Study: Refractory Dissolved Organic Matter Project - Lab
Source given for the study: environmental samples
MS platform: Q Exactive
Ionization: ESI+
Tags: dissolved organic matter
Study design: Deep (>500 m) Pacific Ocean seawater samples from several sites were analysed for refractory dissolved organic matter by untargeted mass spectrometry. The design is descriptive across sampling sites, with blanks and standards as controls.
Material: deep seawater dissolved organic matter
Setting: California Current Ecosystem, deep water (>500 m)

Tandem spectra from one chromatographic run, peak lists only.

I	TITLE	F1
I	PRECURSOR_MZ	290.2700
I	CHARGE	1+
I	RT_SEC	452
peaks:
74.0595 [7]
122.0806 [32]
242.2469 [119]
272.2574 [12]
290.2678 [999]
//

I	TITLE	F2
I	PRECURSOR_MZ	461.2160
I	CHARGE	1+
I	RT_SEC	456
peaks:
133.1002 [54]
159.0793 [56]
187.1103 [53]
217.1211 [53]
259.1329 [54]
323.1642 [60]
327.1578 [51]
341.1748 [67]
355.1901 [98]
369.2054 [54]
379.1906 [54]
383.1845 [70]
397.2007 [63]
399.2179 [56]
415.2109 [61]
417.1895 [54]
417.2269 [53]
425.1950 [71]
429.1888 [63]
443.2009 [150]
443.2462 [69]
461.2229 [999]
//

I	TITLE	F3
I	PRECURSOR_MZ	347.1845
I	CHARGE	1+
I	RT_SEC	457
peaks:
121.1009 [40]
159.1164 [181]
187.1113 [43]
201.1270 [107]
205.1217 [146]
221.1528 [79]
227.1429 [30]
229.1217 [185]
241.1219 [35]
241.1580 [50]
245.1527 [45]
247.1321 [328]
259.1679 [47]
269.1530 [67]
283.1693 [69]
287.1284 [36]
287.1642 [119]
301.1804 [113]
311.1645 [60]
315.1588 [40]
329.1736 [168]
347.1859 [999]
//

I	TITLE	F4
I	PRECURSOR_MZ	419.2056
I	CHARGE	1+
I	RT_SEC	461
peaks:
253.1231 [62]
295.1692 [80]
299.1639 [71]
313.1802 [69]
323.1641 [63]
327.1597 [97]
337.1793 [72]
341.1385 [63]
341.1741 [96]
345.1703 [74]
355.1913 [103]
359.1529 [83]
359.1863 [111]
373.2014 [109]
383.1467 [63]
383.1847 [102]
383.2235 [72]
387.1411 [65]
387.1811 [97]
401.1929 [148]
401.2334 [66]
419.2108 [999]
//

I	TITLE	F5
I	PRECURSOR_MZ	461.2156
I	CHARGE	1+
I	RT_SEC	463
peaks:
109.0642 [410]
205.1224 [442]
215.1064 [392]
227.1061 [397]
229.1224 [415]
257.1169 [403]
281.1543 [415]
337.1812 [473]
355.1929 [505]
365.1745 [413]
369.1690 [516]
379.2271 [471]
383.1847 [678]
397.1999 [401]
399.2169 [458]
401.1979 [538]
415.2142 [603]
425.1958 [758]
429.1479 [419]
429.1887 [702]
443.1985 [999]
443.2539 [735]
//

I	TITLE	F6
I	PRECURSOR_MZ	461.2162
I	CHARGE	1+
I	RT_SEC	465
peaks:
149.0950 [56]
173.0945 [55]
179.1055 [66]
191.1052 [61]
229.1205 [56]
231.1375 [56]
245.1151 [54]
281.1527 [56]
329.1359 [57]
337.1790 [61]
341.1742 [67]
355.1884 [52]
365.1733 [56]
383.1837 [101]
415.2101 [53]
417.2245 [64]
425.1922 [61]
425.2335 [81]
429.1884 [58]
443.1993 [96]
443.2462 [53]
461.2210 [999]
//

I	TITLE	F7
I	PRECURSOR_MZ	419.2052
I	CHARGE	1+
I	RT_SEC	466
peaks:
163.1116 [60]
253.1228 [64]
271.1328 [65]
281.1541 [74]
295.1701 [66]
297.1861 [58]
313.1442 [66]
313.1800 [69]
323.1651 [60]
327.1600 [62]
341.1753 [119]
355.1922 [88]
359.1514 [66]
359.1878 [112]
373.1996 [123]
375.2155 [113]
383.1852 [108]
387.1420 [82]
387.1776 [126]
401.1918 [175]
401.2336 [72]
419.2102 [999]
//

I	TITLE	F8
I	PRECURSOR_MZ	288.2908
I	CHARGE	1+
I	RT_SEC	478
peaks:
106.0859 [7]
228.1456 [6]
270.1556 [6]
270.2789 [10]
279.0215 [16]
288.2888 [999]
//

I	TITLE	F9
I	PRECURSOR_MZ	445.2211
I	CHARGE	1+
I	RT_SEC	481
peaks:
121.1006 [393]
145.1007 [370]
311.1642 [413]
321.1851 [410]
325.1790 [471]
339.1588 [389]
339.1956 [500]
341.1751 [409]
353.1742 [700]
353.2107 [398]
367.1899 [565]
381.2041 [834]
385.1627 [445]
385.2027 [554]
399.2121 [761]
401.1925 [389]
409.1613 [405]
409.2014 [438]
413.1568 [459]
427.2070 [999]
427.2491 [544]
432.0012 [371]
//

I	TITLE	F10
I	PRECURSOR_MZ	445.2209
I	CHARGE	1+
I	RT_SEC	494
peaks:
123.0802 [49]
157.1010 [44]
203.1070 [48]
243.1392 [53]
253.1582 [47]
283.1698 [53]
297.1504 [47]
297.1850 [51]
325.1433 [45]
339.1613 [53]
349.1795 [59]
367.1909 [80]
381.2057 [58]
381.2426 [69]
385.2016 [75]
399.2125 [94]
401.1934 [66]
409.2014 [66]
413.1594 [73]
427.2085 [117]
427.2514 [51]
445.2269 [999]
//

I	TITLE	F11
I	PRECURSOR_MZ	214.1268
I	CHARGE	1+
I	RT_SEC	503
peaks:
57.0695 [35]
71.0851 [95]
102.0003 [907]
214.1253 [999]
//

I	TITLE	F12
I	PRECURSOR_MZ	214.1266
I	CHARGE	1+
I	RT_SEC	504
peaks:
57.0695 [32]
71.0851 [84]
102.0003 [860]
214.1254 [999]
//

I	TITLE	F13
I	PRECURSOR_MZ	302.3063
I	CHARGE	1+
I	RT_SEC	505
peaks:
171.1169 [5]
242.1240 [8]
242.1594 [6]
256.1407 [6]
256.1782 [8]
284.1715 [12]
284.2934 [15]
287.1426 [7]
290.0147 [9]
302.3042 [999]
//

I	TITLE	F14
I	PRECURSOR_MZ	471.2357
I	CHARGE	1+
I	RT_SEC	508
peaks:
121.1004 [47]
149.0950 [39]
161.0950 [40]
175.1109 [41]
241.1582 [39]
273.1491 [39]
283.1684 [41]
347.2000 [41]
351.1967 [40]
365.2110 [49]
389.2122 [40]
407.2214 [41]
407.2602 [39]
411.2161 [60]
425.2333 [54]
427.2079 [44]
435.2157 [50]
435.2560 [39]
439.2104 [45]
453.2214 [100]
453.2679 [63]
471.2422 [999]
//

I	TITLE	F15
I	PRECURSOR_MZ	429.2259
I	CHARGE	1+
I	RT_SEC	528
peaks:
121.1011 [50]
129.1015 [73]
147.1158 [41]
187.1113 [43]
191.1066 [46]
255.1393 [39]
309.1509 [52]
309.1866 [39]
323.2029 [49]
351.1977 [72]
365.2088 [81]
369.1708 [46]
369.2080 [74]
369.2457 [50]
383.2218 [93]
383.2604 [47]
393.2079 [61]
397.1648 [39]
397.2022 [63]
411.2131 [112]
411.2621 [77]
429.2312 [999]
//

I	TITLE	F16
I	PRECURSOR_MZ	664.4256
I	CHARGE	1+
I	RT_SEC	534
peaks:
111.1211 [30]
140.0212 [28]
157.8834 [27]
226.1793 [180]
239.2398 [30]
244.1916 [77]
244.2252 [153]
262.2029 [48]
265.0528 [29]
315.3889 [30]
352.9374 [29]
359.0798 [28]
396.4524 [29]
434.3697 [67]
435.3243 [29]
435.7617 [36]
452.3706 [280]
470.3817 [999]
502.9286 [28]
616.0955 [40]
630.7914 [30]
646.1362 [31]
//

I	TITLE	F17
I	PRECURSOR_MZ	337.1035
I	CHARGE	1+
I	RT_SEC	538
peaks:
109.0997 [17]
119.0848 [19]
209.1302 [19]
227.1415 [26]
249.1254 [26]
263.1411 [22]
263.1795 [25]
277.1196 [29]
277.1570 [43]
281.1138 [17]
291.1368 [20]
291.1727 [42]
293.2076 [26]
295.1295 [19]
295.1684 [27]
301.1784 [21]
305.1530 [19]
309.1468 [21]
309.1837 [19]
309.2192 [21]
319.1682 [51]
337.1001 [999]
//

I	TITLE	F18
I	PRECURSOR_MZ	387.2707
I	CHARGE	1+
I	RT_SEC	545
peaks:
109.1010 [40]
173.0968 [30]
197.1327 [32]
267.1395 [33]
281.1902 [32]
295.1703 [34]
299.2010 [30]
309.1483 [30]
309.1854 [64]
313.1812 [34]
323.2009 [46]
327.1610 [40]
327.1967 [61]
327.2322 [38]
341.2130 [83]
351.1590 [39]
351.1964 [59]
355.1545 [38]
355.1921 [46]
369.2078 [87]
369.2450 [60]
387.2738 [999]
//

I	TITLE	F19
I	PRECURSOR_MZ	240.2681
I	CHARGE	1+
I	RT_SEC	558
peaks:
58.0648 [41]
240.2678 [999]
//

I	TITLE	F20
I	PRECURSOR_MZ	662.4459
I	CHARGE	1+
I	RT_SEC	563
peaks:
67.8940 [49]
119.0245 [43]
128.1065 [45]
159.1138 [49]
162.8020 [44]
162.8745 [46]
174.0031 [44]
184.0744 [56]
224.2004 [115]
236.8251 [51]
242.2117 [113]
244.2260 [237]
245.1483 [55]
268.3159 [45]
290.3566 [57]
302.1039 [77]
337.0406 [44]
360.2800 [45]
432.3877 [57]
450.3958 [177]
468.4030 [999]
//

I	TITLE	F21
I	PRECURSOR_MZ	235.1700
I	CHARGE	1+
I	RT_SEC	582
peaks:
179.1059 [65]
191.0427 [7]
207.1161 [11]
217.1212 [6]
220.1237 [15]
223.0492 [10]
235.1681 [999]
//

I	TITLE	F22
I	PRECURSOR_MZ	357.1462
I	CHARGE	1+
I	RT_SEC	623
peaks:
236.1302 [14]
278.1780 [5]
314.0407 [17]
315.0485 [28]
357.1459 [999]
//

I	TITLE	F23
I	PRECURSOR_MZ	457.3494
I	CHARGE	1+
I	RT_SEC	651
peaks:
50.9281 [13]
457.3480 [999]
//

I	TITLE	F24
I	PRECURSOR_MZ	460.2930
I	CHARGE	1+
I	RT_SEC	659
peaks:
55.0542 [315]
126.0422 [329]
144.1784 [342]
278.2112 [999]
331.9037 [314]
//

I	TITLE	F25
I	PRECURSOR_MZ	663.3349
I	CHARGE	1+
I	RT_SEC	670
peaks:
55.0295 [26]
134.0083 [12]
141.1474 [12]
237.8208 [12]
280.0035 [12]
336.3687 [13]
439.2007 [103]
495.1992 [18]
495.2633 [564]
515.7130 [12]
543.3908 [35]
551.3249 [223]
607.3975 [28]
663.3330 [999]
//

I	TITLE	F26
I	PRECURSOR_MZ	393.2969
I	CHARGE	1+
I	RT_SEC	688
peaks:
54.9384 [339]
79.9917 [419]
229.2025 [421]
281.1735 [999]
296.2337 [410]
304.3500 [424]
338.1218 [367]
343.3287 [425]
358.3699 [489]
384.0002 [946]
//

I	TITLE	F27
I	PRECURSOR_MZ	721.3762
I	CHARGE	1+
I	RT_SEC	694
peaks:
133.8502 [11]
144.8260 [12]
149.8090 [11]
154.2016 [11]
156.9543 [11]
175.0332 [11]
250.1985 [12]
371.1616 [534]
372.1645 [329]
373.1594 [420]
389.1717 [22]
390.1728 [13]
391.1721 [16]
411.1391 [14]
413.1484 [13]
416.0913 [12]
483.5638 [11]
540.8245 [13]
545.3466 [12]
601.4315 [14]
677.2186 [13]
721.3754 [999]
//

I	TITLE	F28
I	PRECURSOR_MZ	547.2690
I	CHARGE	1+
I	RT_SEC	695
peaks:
56.9233 [12]
63.9286 [10]
80.9474 [14]
89.0273 [11]
116.8936 [13]
125.9491 [12]
170.1550 [12]
215.7595 [13]
252.0301 [14]
278.0110 [12]
281.2950 [28]
309.3253 [38]
360.8284 [13]
371.1612 [212]
372.1683 [15]
452.1145 [12]
504.2507 [23]
516.2519 [21]
519.2772 [26]
536.2475 [14]
547.2685 [999]
//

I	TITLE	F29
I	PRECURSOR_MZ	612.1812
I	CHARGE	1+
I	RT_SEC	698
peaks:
91.0569 [404]
114.0729 [89]
149.0443 [93]
167.0549 [284]
221.0837 [99]
239.0943 [529]
240.0951 [161]
241.0913 [239]
268.9768 [90]
285.0085 [213]
286.0090 [93]
287.0090 [153]
299.0608 [357]
300.0613 [174]
301.0585 [304]
303.0192 [128]
355.0689 [573]
356.0696 [366]
357.0668 [999]
373.0783 [99]
375.0775 [163]
420.9924 [181]
//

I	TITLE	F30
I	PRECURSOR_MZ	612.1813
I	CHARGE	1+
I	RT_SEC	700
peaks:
91.0569 [434]
114.0729 [95]
149.0445 [89]
167.0549 [276]
221.0836 [100]
239.0944 [528]
240.0952 [166]
241.0914 [247]
285.0089 [204]
286.0088 [88]
287.0094 [140]
299.0610 [374]
300.0618 [160]
301.0586 [319]
303.0195 [118]
305.0180 [104]
355.0690 [588]
356.0695 [368]
357.0670 [999]
373.0790 [94]
375.0773 [187]
420.9926 [179]
//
